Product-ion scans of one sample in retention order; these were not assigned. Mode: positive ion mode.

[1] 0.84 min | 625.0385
peaks:
- [331.9521, 3]
- [393.9707, 4]
- [413.9774, 3]
- [415.9741, 3]
- [455.9846, 4]
- [475.9930, 4]
- [477.9901, 8]
- [540.0065, 17]
- [541.0099, 4]
- [558.0127, 5]
- [622.0295, 100]
- [623.0341, 31]

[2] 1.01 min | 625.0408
peaks:
- [331.9575, 2]
- [393.9684, 4]
- [413.9765, 3]
- [415.9715, 3]
- [455.9853, 3]
- [475.9898, 4]
- [477.9890, 7]
- [540.0043, 15]
- [541.0071, 3]
- [558.0140, 5]
- [622.0284, 100]
- [623.0318, 32]

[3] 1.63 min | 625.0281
peaks:
- [331.9534, 3]
- [393.9696, 4]
- [413.9747, 3]
- [415.9720, 3]
- [455.9866, 3]
- [475.9955, 4]
- [477.9890, 6]
- [540.0058, 14]
- [541.0065, 4]
- [558.0145, 5]
- [622.0280, 100]
- [623.0316, 29]

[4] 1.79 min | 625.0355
peaks:
- [331.9544, 3]
- [393.9706, 5]
- [413.9768, 2]
- [455.9876, 3]
- [475.9964, 5]
- [477.9902, 7]
- [540.0048, 16]
- [541.0095, 5]
- [558.0164, 6]
- [622.0289, 100]
- [623.0317, 35]

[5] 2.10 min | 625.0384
peaks:
- [331.9515, 2]
- [351.9568, 2]
- [393.9714, 4]
- [413.9771, 3]
- [415.9724, 3]
- [455.9901, 3]
- [475.9915, 4]
- [477.9860, 7]
- [540.0065, 16]
- [541.0063, 4]
- [558.0167, 6]
- [622.0296, 100]
- [623.0302, 32]

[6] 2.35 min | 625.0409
peaks:
- [331.9539, 3]
- [393.9704, 6]
- [413.9764, 3]
- [415.9697, 3]
- [455.9890, 3]
- [475.9958, 3]
- [477.9899, 6]
- [478.9930, 2]
- [540.0072, 18]
- [541.0091, 4]
- [558.0177, 6]
- [622.0286, 100]
- [623.0319, 36]

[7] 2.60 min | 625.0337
peaks:
- [393.9700, 4]
- [413.9751, 2]
- [415.9751, 3]
- [455.9889, 5]
- [475.9910, 4]
- [477.9876, 6]
- [540.0060, 17]
- [541.0096, 5]
- [558.0159, 5]
- [622.0291, 100]
- [623.0311, 31]

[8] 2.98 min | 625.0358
peaks:
- [331.9540, 2]
- [393.9674, 3]
- [413.9789, 3]
- [455.9888, 3]
- [475.9940, 3]
- [477.9886, 6]
- [540.0060, 15]
- [541.0061, 4]
- [558.0153, 5]
- [622.0289, 100]
- [623.0327, 29]

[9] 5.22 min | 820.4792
peaks:
- [86.0982, 8]
- [102.0523, 11]
- [110.0719, 9]
- [120.0795, 62]
- [121.0783, 6]
- [129.1042, 24]
- [136.0736, 12]
- [159.0925, 19]
- [160.0956, 6]
- [162.0911, 12]
- [165.0452, 10]
- [173.1174, 8]
- [184.0763, 7]
- [187.0719, 9]
- [207.1128, 100]
- [217.0791, 6]
- [227.0995, 13]
- [235.1093, 18]
- [244.0871, 13]
- [245.0458, 6]
- [254.0699, 8]
- [258.1172, 6]
- [272.1220, 6]
- [310.1051, 8]
- [310.1744, 14]
- [312.9007, 6]
- [364.1684, 9]
- [580.4574, 6]

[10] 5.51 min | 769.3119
peaks:
- [110.0702, 12]
- [120.0795, 45]
- [129.0991, 19]
- [130.0637, 10]
- [136.0767, 29]
- [141.0642, 10]
- [143.0742, 8]
- [159.0879, 29]
- [173.0978, 8]
- [184.0733, 22]
- [187.0707, 11]
- [199.1028, 7]
- [207.1111, 100]
- [208.1188, 8]
- [226.1231, 11]
- [227.1056, 9]
- [233.1646, 10]
- [235.0849, 8]
- [235.1105, 22]
- [236.1168, 7]
- [244.0894, 7]
- [244.1263, 9]
- [258.1083, 11]
- [285.1366, 7]
- [298.1354, 7]
- [309.1617, 6]
- [310.1758, 12]
- [594.9745, 7]

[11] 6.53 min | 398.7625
peaks:
- [86.0919, 5]
- [98.9852, 7]
- [115.9625, 6]
- [124.9986, 12]
- [133.9702, 13]
- [151.0191, 9]
- [163.0151, 24]
- [181.0222, 13]
- [184.0724, 19]
- [228.0660, 6]
- [254.9261, 5]
- [284.2746, 5]
- [313.2103, 8]
- [319.1956, 17]
- [320.1945, 11]
- [331.1809, 5]
- [331.2138, 27]
- [335.1873, 7]
- [337.2036, 100]
- [338.2057, 9]
- [339.1813, 5]
- [339.2196, 27]
- [340.2272, 8]
- [355.2100, 8]

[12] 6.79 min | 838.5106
peaks:
- [146.9796, 17]
- [184.0733, 100]
- [185.0794, 10]
- [293.9676, 4]
- [478.3271, 8]
- [479.3500, 6]
- [502.3355, 6]
- [576.5037, 6]
- [578.5167, 5]
- [597.4863, 16]
- [599.4895, 10]
- [652.6003, 4]
- [721.4507, 4]
- [721.5007, 11]
- [723.5016, 11]
- [778.6002, 4]
- [780.5355, 17]
- [781.5265, 4]
- [782.5654, 5]
- [838.5043, 6]

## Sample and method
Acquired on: maXis
Sample: run type: blank
Data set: S aureus infection biomarkers
MassIVE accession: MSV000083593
